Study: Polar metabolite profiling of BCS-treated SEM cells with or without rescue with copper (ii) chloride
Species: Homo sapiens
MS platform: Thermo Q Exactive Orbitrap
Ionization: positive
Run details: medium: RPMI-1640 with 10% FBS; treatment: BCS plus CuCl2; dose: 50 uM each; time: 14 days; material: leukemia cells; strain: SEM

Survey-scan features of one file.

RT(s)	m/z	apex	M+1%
58	237.196	2.6e6	16
104	766.554	1.2e6	47
105	904.585	6.4e6	52
105	836.535	3.9e6	50
105	838.549	3.5e6	42
105	627.530	3.4e6	40
105	902.570	1.4e6	53
105	788.537	1.4e6	45
105	411.360	1.3e6	-
105	577.516	1.2e6	39
105	603.533	9.0e5	41
106	790.554	7.3e6	42
106	902.388	4.6e6	57
106	674.280	3.9e6	28
106	869.365	3.6e6	51
106	885.361	2.9e6	40
106	676.296	2.0e6	39
106	886.396	1.8e6	64
106	663.451	1.8e6	50
106	887.558	1.6e6	59
106	658.288	1.5e6	38
106	918.367	1.4e6	48
106	680.473	1.4e6	53
106	732.336	1.3e6	-
106	882.597	1.3e6	48
106	605.549	1.3e6	48
106	762.521	1.2e6	38
106	691.307	1.1e6	-
106	629.546	1.1e6	43
106	814.556	9.8e5	43
106	901.339	9.5e5	-
108	391.283	1.1e7	24
108	752.549	4.2e6	43
108	766.529	3.8e6	50
108	750.533	3.5e6	51
108	724.522	2.9e6	47
108	776.549	2.7e6	62
108	748.518	2.5e6	56
108	778.566	2.3e6	69
108	684.196	2.1e6	71
108	654.328	1.6e6	36
108	538.519	1.5e6	37
108	880.581	1.3e6	48
108	722.506	1.3e6	35
108	610.179	1.2e6	51
108	87.622	1.1e6	-
108	672.269	9.0e5	-
109	808.579	2.5e7	46
109	834.596	1.8e7	48
109	832.581	1.6e7	53
109	806.563	1.5e7	54
109	768.545	8.4e6	41
109	149.023	5.4e6	11
109	780.546	4.3e6	46
109	792.583	3.6e6	45
109	820.615	3.6e6	62
109	794.560	2.9e6	42
109	856.576	2.2e6	49
109	818.600	1.9e6	49
109	830.564	1.7e6	57
109	854.560	1.6e6	53
109	860.607	1.5e6	55
109	700.566	1.5e6	33
109	858.590	1.4e6	54
109	796.576	1.2e6	61
109	466.174	9.7e5	-
109	378.967	9.4e5	-
111	786.593	7.8e7	48
111	442.036	3.7e7	17
111	758.561	3.0e7	45
111	810.594	2.4e7	49
111	784.578	1.6e7	51
111	782.562	1.2e7	50
111	812.609	1.1e7	46
111	474.008	9.7e6	18
111	338.341	6.6e6	23
111	814.626	6.1e6	51
111	796.614	5.5e6	51
111	794.598	5.3e6	58
111	84.508	4.9e6	-
111	744.550	4.7e6	45
111	87.399	3.8e6	-
111	744.586	3.2e6	44
111	756.545	3.1e6	53
111	768.581	3.0e6	55
111	772.613	2.6e6	-
111	775.596	2.3e6	-
111	718.533	2.2e6	46
111	804.548	2.0e6	42
111	766.566	1.9e6	55
111	87.510	1.8e6	14
111	446.991	1.8e6	-
111	312.325	1.7e6	-
111	105.033	1.6e6	-
111	406.998	1.5e6	-
111	84.284	1.4e6	-
111	798.593	1.3e6	56
111	90.066	1.1e6	-
111	84.507	1.0e6	-
111	81.505	9.9e5	-
